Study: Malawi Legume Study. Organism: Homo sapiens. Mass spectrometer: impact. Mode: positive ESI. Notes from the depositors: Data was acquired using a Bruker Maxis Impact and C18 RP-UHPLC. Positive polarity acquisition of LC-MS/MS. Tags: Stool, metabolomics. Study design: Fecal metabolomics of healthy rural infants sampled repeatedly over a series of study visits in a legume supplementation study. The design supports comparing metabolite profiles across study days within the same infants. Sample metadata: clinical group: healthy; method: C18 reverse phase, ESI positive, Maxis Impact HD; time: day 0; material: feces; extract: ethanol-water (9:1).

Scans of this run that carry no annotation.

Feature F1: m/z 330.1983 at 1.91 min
84.087 = 13
86.102 = 50
110.073 = 23
116.077 = 22
120.088 = 13
126.059 = 18
130.070 = 13
156.082 = 100
179.123 = 13
183.149 = 72
184.160 = 14
187.141 = 12
211.145 = 47
215.141 = 12
216.090 = 12
225.137 = 19
248.135 = 12
260.041 = 12
266.195 = 14
274.160 = 36
294.174 = 20
312.203 = 24

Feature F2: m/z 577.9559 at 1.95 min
110.078 = 18
126.061 = 15
144.066 = 14
156.077 = 47
171.078 = 29
186.087 = 14
189.094 = 33
204.094 = 38
242.116 = 40
266.147 = 16
315.163 = 14
319.671 = 19
337.212 = 16
417.706 = 20
421.221 = 32
485.237 = 17
491.240 = 38
514.909 = 19
515.267 = 31
571.616 = 32
571.941 = 14
577.953 = 100

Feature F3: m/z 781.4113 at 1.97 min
126.060 = 7
141.108 = 5
169.096 = 13
171.115 = 10
181.099 = 16
187.110 = 29
199.108 = 15
201.127 = 12
252.125 = 6
270.146 = 6
355.197 = 27
356.199 = 9
367.201 = 12
368.201 = 7
427.218 = 8
439.941 = 7
456.942 = 6
498.220 = 5
540.317 = 6
553.313 = 8
622.017 = 5
781.410 = 100

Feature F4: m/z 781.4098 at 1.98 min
169.099 = 7
181.095 = 6
187.110 = 47
188.111 = 6
199.112 = 19
215.858 = 4
229.122 = 11
326.175 = 5
328.148 = 4
355.201 = 58
356.195 = 8
367.199 = 26
368.205 = 5
379.453 = 5
427.220 = 8
517.219 = 7
551.057 = 5
553.283 = 12
554.300 = 7
595.311 = 4
597.319 = 5
781.411 = 100

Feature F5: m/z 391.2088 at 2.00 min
99.995 = 11
115.090 = 20
141.106 = 18
165.942 = 12
187.111 = 100
199.110 = 34
201.128 = 12
202.121 = 12
209.051 = 9
229.118 = 53
233.145 = 16
234.068 = 10
258.146 = 14
303.861 = 14
326.172 = 10
327.999 = 11
339.196 = 13
367.201 = 37
368.204 = 23
369.651 = 13
381.172 = 12
389.181 = 13

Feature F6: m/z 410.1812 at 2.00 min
116.072 = 9
151.108 = 12
157.100 = 10
200.056 = 9
203.040 = 13
207.020 = 9
207.115 = 8
215.132 = 10
219.024 = 12
230.141 = 8
274.114 = 20
274.856 = 9
289.008 = 8
303.187 = 8
324.116 = 16
352.135 = 10
353.157 = 18
375.666 = 10
378.006 = 9
393.207 = 10
393.724 = 14
410.182 = 100

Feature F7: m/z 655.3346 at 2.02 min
84.049 = 9
129.146 = 17
143.122 = 15
146.083 = 13
164.990 = 11
184.156 = 10
199.108 = 10
229.208 = 10
288.152 = 20
312.188 = 10
349.168 = 10
385.169 = 13
385.203 = 43
423.516 = 12
441.042 = 10
451.226 = 11
502.926 = 13
515.169 = 11
538.534 = 10
608.242 = 10
622.079 = 11
655.337 = 100

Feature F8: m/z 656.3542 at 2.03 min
142.097 = 16
169.099 = 20
200.119 = 15
204.088 = 14
212.181 = 13
251.076 = 20
272.175 = 19
296.158 = 16
316.183 = 15
341.183 = 13
385.210 = 100
417.224 = 15
432.204 = 13
444.251 = 15
449.235 = 14
486.259 = 17
524.259 = 16
525.103 = 14
592.494 = 15
622.993 = 13
626.301 = 16
656.361 = 99

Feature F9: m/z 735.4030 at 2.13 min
126.060 = 10
167.113 = 8
169.104 = 27
195.115 = 9
266.151 = 26
266.191 = 7
274.139 = 11
294.179 = 13
337.228 = 7
365.218 = 13
366.139 = 8
371.149 = 11
371.194 = 73
396.382 = 7
411.905 = 8
421.034 = 7
439.041 = 8
462.276 = 12
475.113 = 7
525.169 = 8
624.565 = 11
735.410 = 100

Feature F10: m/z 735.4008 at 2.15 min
126.058 = 14
169.100 = 23
195.113 = 13
220.074 = 10
254.896 = 10
266.155 = 40
274.140 = 14
294.180 = 14
337.224 = 30
365.219 = 19
371.194 = 59
372.199 = 21
387.318 = 10
394.117 = 10
462.270 = 11
493.421 = 11
509.251 = 10
530.158 = 11
567.325 = 14
653.118 = 10
664.358 = 12
735.397 = 100

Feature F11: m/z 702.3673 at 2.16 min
159.115 = 29
187.113 = 12
199.108 = 26
219.022 = 15
219.098 = 14
242.172 = 12
260.061 = 11
286.177 = 11
316.151 = 64
317.151 = 45
387.226 = 17
409.019 = 11
417.193 = 31
452.278 = 11
462.742 = 12
505.520 = 11
516.269 = 22
590.746 = 15
644.012 = 54
654.757 = 11
684.344 = 16
702.372 = 100

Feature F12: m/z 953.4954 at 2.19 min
187.109 = 34
201.134 = 9
204.084 = 11
209.100 = 11
270.146 = 13
272.161 = 10
293.015 = 14
312.148 = 10
355.196 = 17
367.192 = 15
371.185 = 14
436.097 = 10
528.210 = 11
528.495 = 10
553.296 = 27
599.305 = 25
600.299 = 10
660.224 = 9
731.899 = 11
771.845 = 13
842.802 = 9
953.497 = 100

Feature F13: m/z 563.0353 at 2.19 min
119.087 = 3
138.051 = 4
196.064 = 4
213.125 = 4
235.996 = 3
267.069 = 9
271.037 = 5
274.107 = 3
293.015 = 100
294.015 = 14
295.010 = 12
296.012 = 4
311.033 = 6
363.017 = 4
416.122 = 3
427.189 = 4
430.850 = 3
431.186 = 4
463.098 = 3
483.880 = 3
491.460 = 3
543.239 = 6

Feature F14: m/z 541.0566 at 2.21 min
108.050 = 10
156.015 = 66
157.016 = 5
167.085 = 5
177.058 = 5
186.072 = 7
215.142 = 6
269.128 = 6
271.034 = 100
271.069 = 6
272.031 = 15
273.027 = 10
328.154 = 5
376.018 = 5
384.476 = 5
406.656 = 7
431.494 = 7
478.878 = 5
507.766 = 6
512.435 = 6
533.015 = 6
538.253 = 5

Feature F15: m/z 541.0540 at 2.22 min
139.063 = 5
156.015 = 78
195.115 = 5
228.926 = 5
256.141 = 5
268.107 = 5
270.982 = 7
271.034 = 100
272.036 = 34
273.029 = 12
275.058 = 5
283.140 = 5
293.016 = 6
338.114 = 5
387.185 = 7
392.114 = 5
421.133 = 8
450.217 = 7
457.529 = 8
465.532 = 6
501.052 = 10
536.269 = 6

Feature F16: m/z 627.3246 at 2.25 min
120.090 = 9
189.087 = 7
212.928 = 6
248.915 = 6
271.037 = 11
314.041 = 6
344.085 = 7
360.130 = 7
362.979 = 6
372.971 = 6
395.965 = 13
498.758 = 6
517.547 = 6
526.650 = 8
529.155 = 7
542.012 = 11
543.007 = 7
588.676 = 8
623.040 = 10
623.968 = 8
624.035 = 100
625.051 = 13

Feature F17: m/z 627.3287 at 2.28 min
138.061 = 7
211.143 = 7
217.114 = 15
229.918 = 6
265.944 = 6
364.650 = 7
398.208 = 7
424.254 = 12
437.243 = 6
454.024 = 7
471.959 = 7
486.511 = 6
502.465 = 7
530.466 = 6
540.992 = 6
542.011 = 17
545.648 = 9
561.067 = 8
606.762 = 6
622.064 = 8
624.035 = 100
627.328 = 11

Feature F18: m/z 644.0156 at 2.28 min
138.056 = 7
212.984 = 7
241.027 = 9
292.958 = 8
326.154 = 9
344.212 = 9
371.119 = 9
388.138 = 8
413.127 = 8
415.237 = 10
416.985 = 7
456.823 = 7
514.792 = 8
517.626 = 7
520.697 = 8
527.193 = 8
546.454 = 8
602.035 = 15
605.282 = 8
641.010 = 8
641.244 = 9
644.014 = 100

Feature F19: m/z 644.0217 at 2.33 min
113.055 = 8
149.052 = 7
252.930 = 8
254.168 = 7
289.944 = 7
331.175 = 10
337.116 = 9
364.438 = 8
402.371 = 8
458.663 = 8
462.718 = 8
465.505 = 7
470.085 = 11
474.107 = 9
523.798 = 14
578.546 = 7
582.928 = 8
605.264 = 8
632.943 = 9
641.003 = 17
641.498 = 11
644.015 = 100

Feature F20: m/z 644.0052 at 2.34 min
138.056 = 8
144.070 = 7
155.123 = 7
167.086 = 7
215.145 = 14
223.078 = 8
292.101 = 7
297.998 = 7
395.237 = 7
447.500 = 9
486.839 = 8
499.149 = 8
505.168 = 8
541.012 = 9
542.012 = 8
622.025 = 14
624.548 = 10
640.850 = 8
641.006 = 22
641.355 = 9
642.006 = 7
644.011 = 100

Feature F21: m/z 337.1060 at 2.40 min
86.065 = 9
97.031 = 11
98.051 = 6
120.086 = 7
143.062 = 6
145.037 = 9
148.992 = 7
150.071 = 7
177.058 = 11
226.077 = 7
227.113 = 8
233.076 = 7
245.036 = 8
245.979 = 8
256.151 = 6
271.935 = 8
292.042 = 7
317.107 = 7
323.856 = 9
325.097 = 9
331.217 = 10
337.108 = 100

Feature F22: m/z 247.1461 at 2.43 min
84.086 = 22
112.115 = 15
113.073 = 14
117.039 = 7
119.053 = 18
120.061 = 10
129.143 = 51
145.071 = 7
146.040 = 21
155.120 = 60
163.038 = 8
169.131 = 8
203.098 = 14
209.105 = 11
210.109 = 18
212.183 = 7
229.205 = 34
230.207 = 8
237.087 = 13
238.156 = 13
239.112 = 8
247.148 = 100

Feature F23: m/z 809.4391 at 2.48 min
171.116 = 26
181.100 = 23
199.115 = 17
201.127 = 14
204.099 = 12
215.141 = 100
216.139 = 13
270.183 = 11
278.153 = 13
292.095 = 13
296.161 = 13
305.097 = 13
310.144 = 13
325.088 = 15
367.199 = 13
383.220 = 23
401.002 = 11
427.225 = 13
432.040 = 12
581.329 = 13
595.305 = 11
809.443 = 50

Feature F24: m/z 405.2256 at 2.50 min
102.061 = 12
141.108 = 14
153.107 = 9
156.013 = 12
171.116 = 18
181.099 = 14
187.084 = 11
199.114 = 26
201.126 = 52
201.761 = 10
215.143 = 100
229.120 = 46
254.159 = 9
266.109 = 10
270.150 = 11
278.158 = 15
291.170 = 12
296.163 = 11
339.220 = 11
345.224 = 9
367.200 = 29
385.730 = 12

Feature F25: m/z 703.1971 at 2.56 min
138.066 = 8
162.059 = 100
163.060 = 10
190.051 = 32
191.053 = 12
204.089 = 14
208.062 = 47
280.085 = 10
316.088 = 8
334.092 = 25
352.108 = 29
354.104 = 8
361.046 = 9
424.677 = 9
553.097 = 9
602.044 = 9
622.026 = 9
622.057 = 8
644.010 = 40
668.184 = 8
685.199 = 8
703.190 = 39

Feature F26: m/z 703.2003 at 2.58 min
138.057 = 17
162.060 = 99
190.052 = 71
203.109 = 12
204.094 = 26
208.064 = 17
270.084 = 21
316.085 = 17
334.080 = 14
334.103 = 13
336.083 = 14
352.099 = 33
477.978 = 11
507.609 = 12
518.182 = 16
542.105 = 12
565.171 = 13
573.700 = 12
644.005 = 100
646.007 = 13
667.186 = 11
703.195 = 53

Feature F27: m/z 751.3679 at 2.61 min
126.059 = 30
138.058 = 59
139.061 = 9
168.069 = 70
175.036 = 9
181.096 = 14
186.084 = 20
199.113 = 27
204.088 = 100
205.092 = 18
207.077 = 9
227.174 = 10
312.192 = 14
366.134 = 83
367.146 = 28
368.157 = 16
545.287 = 30
547.308 = 15
578.763 = 10
622.018 = 14
622.381 = 10
670.852 = 13

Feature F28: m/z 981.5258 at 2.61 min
138.058 = 21
171.117 = 38
181.099 = 15
186.080 = 15
204.095 = 9
215.139 = 54
254.155 = 14
278.153 = 19
351.431 = 13
367.184 = 14
401.201 = 20
409.216 = 11
471.717 = 10
537.327 = 10
563.270 = 10
581.327 = 15
595.318 = 15
670.820 = 10
693.314 = 11
832.132 = 15
902.244 = 11
981.527 = 100

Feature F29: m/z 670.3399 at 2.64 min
84.050 = 14
102.058 = 10
126.059 = 32
138.059 = 29
139.062 = 17
168.071 = 22
181.099 = 13
186.079 = 35
199.109 = 12
204.086 = 100
208.051 = 11
227.177 = 11
294.187 = 14
523.688 = 10
545.291 = 11
546.259 = 10
569.225 = 15
607.382 = 10
622.025 = 37
623.024 = 22
664.754 = 10
667.318 = 10

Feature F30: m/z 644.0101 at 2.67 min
141.107 = 12
185.133 = 8
187.053 = 8
204.086 = 7
208.059 = 10
244.065 = 8
299.974 = 7
302.868 = 8
304.804 = 9
309.055 = 7
312.888 = 9
317.004 = 11
336.141 = 9
471.001 = 8
520.709 = 8
534.799 = 8
571.786 = 8
585.976 = 8
610.824 = 9
641.016 = 20
641.487 = 8
644.005 = 100

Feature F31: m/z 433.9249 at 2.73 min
86.102 = 16
91.056 = 9
119.053 = 30
147.047 = 100
156.077 = 10
182.133 = 11
183.153 = 10
195.115 = 9
203.124 = 16
204.104 = 44
211.145 = 16
256.041 = 9
275.176 = 34
292.201 = 56
294.181 = 10
297.120 = 9
367.112 = 9
370.218 = 11
396.238 = 14
396.897 = 11
403.241 = 9
432.297 = 15

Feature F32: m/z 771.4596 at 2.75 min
171.117 = 16
181.102 = 14
187.146 = 9
199.071 = 11
199.113 = 18
204.088 = 8
261.793 = 10
294.180 = 20
312.190 = 16
348.189 = 7
425.273 = 10
465.681 = 7
510.262 = 8
520.345 = 8
528.266 = 7
545.290 = 21
546.293 = 9
552.128 = 7
611.373 = 10
709.806 = 9
749.026 = 9
771.458 = 100

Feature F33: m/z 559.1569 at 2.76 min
162.058 = 100
163.062 = 10
164.062 = 4
190.053 = 39
199.102 = 4
208.066 = 15
209.063 = 7
215.140 = 8
228.886 = 6
262.061 = 4
308.049 = 6
316.076 = 5
322.112 = 6
333.998 = 4
334.096 = 22
334.170 = 5
352.103 = 18
417.508 = 4
482.137 = 5
484.183 = 5
489.719 = 4
492.238 = 5

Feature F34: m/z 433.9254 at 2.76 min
86.100 = 5
110.075 = 6
119.054 = 7
147.049 = 100
156.079 = 11
157.080 = 3
183.153 = 6
195.116 = 3
203.120 = 4
204.104 = 49
221.132 = 9
266.196 = 4
274.194 = 4
275.177 = 19
292.203 = 28
321.193 = 3
322.205 = 3
352.201 = 3
396.231 = 5
396.899 = 4
421.232 = 3
433.922 = 5

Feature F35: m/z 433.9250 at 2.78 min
86.103 = 4
98.063 = 3
110.076 = 5
119.053 = 12
147.048 = 100
156.080 = 4
183.151 = 3
203.121 = 5
204.104 = 56
211.148 = 6
218.122 = 3
221.131 = 8
275.176 = 15
292.202 = 35
321.189 = 2
396.229 = 4
396.899 = 2

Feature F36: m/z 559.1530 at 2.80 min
116.053 = 5
134.063 = 3
144.049 = 6
162.058 = 100
163.059 = 6
189.875 = 3
190.050 = 25
208.063 = 28
209.061 = 6
250.072 = 3
280.081 = 4
298.076 = 3
316.084 = 6
317.096 = 3
334.094 = 12
335.106 = 4
352.104 = 19
353.108 = 2
370.217 = 3
507.512 = 3
515.279 = 2
559.150 = 10

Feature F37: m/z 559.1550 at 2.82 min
119.097 = 8
157.944 = 4
162.030 = 5
162.059 = 100
163.062 = 23
190.052 = 43
191.059 = 10
208.064 = 60
229.119 = 4
251.072 = 4
262.074 = 4
263.025 = 4
301.124 = 5
317.075 = 4
334.093 = 35
336.109 = 4
349.042 = 4
352.106 = 23
403.080 = 5
411.108 = 5
459.170 = 4
513.178 = 6

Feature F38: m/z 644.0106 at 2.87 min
173.133 = 8
204.094 = 8
207.069 = 12
246.933 = 9
292.010 = 8
318.155 = 7
324.152 = 6
334.776 = 8
381.127 = 9
384.099 = 8
422.065 = 10
497.471 = 7
504.693 = 7
540.120 = 7
574.170 = 8
574.661 = 9
596.960 = 8
602.011 = 15
641.005 = 13
641.287 = 8
642.000 = 8
644.010 = 100

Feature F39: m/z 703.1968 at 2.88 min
147.050 = 8
151.089 = 9
162.058 = 100
163.059 = 11
190.051 = 57
204.074 = 9
208.060 = 21
280.066 = 8
334.103 = 8
338.710 = 11
352.111 = 12
389.408 = 11
404.960 = 9
426.411 = 8
560.642 = 10
566.075 = 8
621.963 = 11
644.011 = 49
645.005 = 8
700.387 = 17
700.645 = 8
703.189 = 56

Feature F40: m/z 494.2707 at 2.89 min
97.018 = 5
119.052 = 11
128.111 = 47
145.032 = 21
147.048 = 40
177.056 = 55
184.101 = 5
201.118 = 6
204.106 = 30
222.133 = 6
234.114 = 22
256.117 = 8
275.173 = 10
305.179 = 7
322.210 = 14
330.220 = 10
348.229 = 29
349.234 = 9
367.169 = 6
423.060 = 6
456.938 = 6
494.265 = 100

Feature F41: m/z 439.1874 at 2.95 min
99.991 = 4
113.063 = 3
137.061 = 4
147.050 = 9
177.061 = 3
201.058 = 8
204.099 = 6
205.108 = 4
215.024 = 4
219.018 = 4
229.162 = 7
235.155 = 3
244.063 = 4
292.202 = 4
293.212 = 5
297.105 = 5
305.183 = 4
323.093 = 7
381.123 = 4
422.113 = 4
422.157 = 8
439.184 = 100

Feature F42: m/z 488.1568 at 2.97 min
109.036 = 30
128.054 = 11
146.063 = 100
156.088 = 9
174.057 = 85
175.063 = 12
188.152 = 7
192.044 = 13
192.068 = 96
193.067 = 15
207.043 = 8
214.983 = 7
260.155 = 9
265.061 = 9
300.083 = 16
318.025 = 14
318.101 = 25
319.099 = 15
336.107 = 23
345.172 = 8
425.375 = 7
427.502 = 7

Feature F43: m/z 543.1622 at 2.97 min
84.050 = 11
109.035 = 14
146.063 = 100
147.052 = 9
174.056 = 36
175.060 = 15
188.039 = 8
190.056 = 14
192.068 = 34
208.066 = 36
215.062 = 14
229.127 = 10
287.146 = 8
318.099 = 16
326.202 = 12
336.113 = 16
337.125 = 9
411.711 = 10
421.228 = 9
468.896 = 11
527.314 = 9
530.148 = 17

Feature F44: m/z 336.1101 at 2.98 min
133.099 = 53
146.064 = 100
147.020 = 64
155.113 = 62
192.065 = 51
197.985 = 55
223.105 = 47
233.068 = 49
240.106 = 68
252.953 = 77
258.971 = 51
270.798 = 66
272.858 = 49
276.997 = 53
280.137 = 49
281.131 = 49
283.090 = 57
295.124 = 77
299.101 = 55
308.160 = 49
314.058 = 64
334.143 = 70

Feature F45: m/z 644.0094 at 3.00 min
177.060 = 14
216.141 = 6
224.947 = 6
286.105 = 7
323.053 = 6
330.953 = 7
391.249 = 6
403.135 = 7
435.977 = 7
437.051 = 7
445.081 = 8
460.765 = 7
465.161 = 7
542.804 = 7
570.934 = 7
576.370 = 8
602.031 = 8
634.070 = 7
639.937 = 7
641.013 = 9
641.510 = 14
644.015 = 100

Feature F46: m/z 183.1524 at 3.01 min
97.976 = 7
100.080 = 5
113.969 = 9
131.975 = 5
141.071 = 4
141.126 = 6
141.966 = 3
143.095 = 5
156.142 = 100
159.974 = 19
177.984 = 10
178.040 = 4
179.990 = 5
183.150 = 20

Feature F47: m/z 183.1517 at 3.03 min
79.025 = 6
84.083 = 6
85.070 = 8
97.973 = 16
111.095 = 5
113.968 = 20
123.083 = 6
130.984 = 8
131.979 = 10
140.961 = 8
141.962 = 21
143.088 = 5
148.986 = 5
155.977 = 7
156.139 = 100
157.150 = 6
159.969 = 13
160.971 = 7
173.034 = 8
176.984 = 7
179.945 = 6
183.154 = 60

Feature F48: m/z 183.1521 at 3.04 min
79.025 = 7
97.971 = 9
109.068 = 9
113.963 = 5
116.989 = 6
132.869 = 12
139.083 = 7
155.005 = 6
156.141 = 100
156.973 = 6
159.982 = 14
161.096 = 7
162.108 = 10
174.975 = 6
177.957 = 6
177.974 = 6
178.999 = 6
183.150 = 29

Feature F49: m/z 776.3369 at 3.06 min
145.027 = 16
147.050 = 34
148.049 = 13
162.076 = 10
177.060 = 47
204.105 = 42
218.130 = 11
276.180 = 11
290.112 = 11
292.204 = 23
397.072 = 10
413.025 = 11
451.149 = 16
508.979 = 11
513.131 = 10
529.238 = 11
611.719 = 11
622.032 = 10
691.797 = 11
744.322 = 10
761.267 = 10
776.342 = 100

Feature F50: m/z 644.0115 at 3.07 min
84.089 = 9
156.842 = 9
221.002 = 10
231.021 = 8
239.121 = 9
243.027 = 11
247.047 = 10
441.655 = 9
446.100 = 9
469.038 = 9
504.934 = 9
533.237 = 8
565.751 = 10
584.545 = 9
585.326 = 9
597.052 = 10
601.257 = 10
605.160 = 10
641.009 = 19
641.207 = 10
641.524 = 9
644.009 = 100

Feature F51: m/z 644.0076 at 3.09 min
86.101 = 11
146.061 = 7
162.056 = 8
213.125 = 6
227.081 = 7
227.178 = 7
229.160 = 7
310.140 = 7
313.075 = 8
391.219 = 7
495.145 = 7
505.660 = 7
526.941 = 6
569.108 = 8
595.619 = 6
597.134 = 11
600.661 = 7
602.019 = 11
604.867 = 7
614.160 = 7
638.090 = 8
644.007 = 100

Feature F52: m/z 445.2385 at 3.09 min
137.062 = 51
147.044 = 5
157.082 = 4
175.122 = 4
179.056 = 4
179.079 = 8
221.050 = 4
243.157 = 4
250.147 = 49
251.152 = 13
264.009 = 4
267.174 = 50
268.179 = 9
277.121 = 4
297.130 = 4
321.113 = 4
337.059 = 4
339.234 = 5
357.123 = 4
390.154 = 4
435.221 = 4
445.238 = 100

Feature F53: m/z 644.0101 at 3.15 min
190.054 = 7
234.079 = 8
248.047 = 7
252.997 = 7
346.140 = 10
355.951 = 7
422.131 = 7
466.420 = 7
502.604 = 6
512.257 = 7
516.927 = 12
540.420 = 8
544.934 = 8
547.596 = 7
568.215 = 10
594.419 = 6
601.993 = 7
611.001 = 7
628.586 = 7
641.002 = 10
641.279 = 7
644.011 = 100

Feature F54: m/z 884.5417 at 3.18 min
86.100 = 16
147.057 = 13
162.057 = 15
162.086 = 11
181.100 = 11
187.146 = 16
188.104 = 10
199.116 = 18
227.185 = 31
229.101 = 10
312.198 = 12
347.192 = 17
407.273 = 15
505.590 = 10
545.303 = 13
563.544 = 10
591.626 = 10
658.378 = 15
668.730 = 10
833.132 = 10
867.624 = 12
884.541 = 100

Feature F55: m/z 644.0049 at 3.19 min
162.058 = 10
178.065 = 10
245.165 = 11
260.098 = 10
290.009 = 9
300.134 = 11
302.097 = 10
385.694 = 10
417.673 = 10
441.185 = 10
500.567 = 13
540.451 = 11
549.369 = 10
553.873 = 9
568.117 = 11
573.645 = 10
633.634 = 13
638.482 = 14
638.745 = 11
641.000 = 13
641.492 = 13
644.008 = 100

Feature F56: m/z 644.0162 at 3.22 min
141.986 = 8
179.087 = 8
221.017 = 10
317.037 = 9
364.239 = 8
391.222 = 9
403.134 = 10
429.161 = 9
455.173 = 8
469.105 = 8
479.994 = 9
500.246 = 9
504.700 = 8
524.176 = 9
537.792 = 11
548.793 = 10
586.298 = 11
595.293 = 8
597.118 = 10
641.015 = 10
642.150 = 14
644.014 = 100

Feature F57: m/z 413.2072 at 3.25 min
110.080 = 9
126.056 = 10
145.030 = 15
146.991 = 11
173.062 = 10
177.057 = 100
201.059 = 12
251.073 = 13
264.144 = 10
268.175 = 16
292.077 = 10
297.136 = 16
303.193 = 17
325.104 = 29
327.848 = 10
357.082 = 10
379.859 = 10
388.898 = 11
392.197 = 16
396.188 = 10
406.229 = 11
413.203 = 96

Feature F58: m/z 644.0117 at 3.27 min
178.060 = 11
236.996 = 7
275.178 = 9
299.126 = 7
321.699 = 10
337.078 = 7
460.112 = 8
478.208 = 7
479.754 = 8
518.375 = 7
526.154 = 9
543.426 = 8
583.174 = 7
591.006 = 7
592.542 = 7
602.021 = 12
619.949 = 7
641.048 = 8
642.331 = 9
642.417 = 14
642.477 = 10
644.011 = 100

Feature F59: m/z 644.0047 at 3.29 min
143.126 = 14
147.048 = 13
215.136 = 10
254.116 = 15
266.035 = 8
292.350 = 8
303.905 = 9
313.199 = 8
355.225 = 8
410.092 = 9
425.180 = 13
428.306 = 8
453.158 = 13
529.614 = 8
547.184 = 11
551.480 = 9
602.042 = 12
636.598 = 8
641.347 = 10
642.273 = 18
642.393 = 16
644.006 = 100

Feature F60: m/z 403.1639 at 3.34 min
86.101 = 6
130.089 = 6
141.068 = 8
180.009 = 8
225.081 = 9
243.120 = 5
271.089 = 5
285.108 = 6
300.129 = 6
303.217 = 5
311.886 = 6
317.131 = 7
320.014 = 6
337.201 = 11
352.920 = 5
357.223 = 6
367.414 = 5
369.016 = 5
376.882 = 5
378.020 = 8
381.010 = 6
403.166 = 100

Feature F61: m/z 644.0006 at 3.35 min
175.112 = 6
181.047 = 12
184.042 = 7
207.074 = 12
219.019 = 7
238.949 = 9
266.072 = 6
270.970 = 9
451.020 = 8
480.049 = 6
495.220 = 7
530.693 = 10
539.140 = 8
582.032 = 6
594.653 = 7
640.056 = 7
640.403 = 7
641.004 = 7
641.095 = 9
641.310 = 7
642.163 = 7
644.010 = 100

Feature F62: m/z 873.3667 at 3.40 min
157.123 = 11
177.067 = 11
177.098 = 11
204.088 = 19
207.066 = 12
431.939 = 10
433.175 = 45
434.176 = 15
462.880 = 10
463.103 = 10
463.139 = 10
463.182 = 100
464.184 = 50
470.953 = 10
518.083 = 11
522.918 = 14
524.189 = 12
538.226 = 11
624.874 = 14
660.748 = 10
751.803 = 10
760.297 = 10

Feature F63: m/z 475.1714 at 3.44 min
133.115 = 5
175.022 = 6
190.014 = 6
197.066 = 5
207.067 = 9
231.254 = 6
238.106 = 6
239.122 = 9
268.968 = 6
299.140 = 100
300.144 = 12
331.392 = 8
338.231 = 7
368.063 = 6
409.182 = 6
425.122 = 6
426.199 = 6
454.184 = 8
471.218 = 6
472.211 = 7
472.737 = 6
475.174 = 26
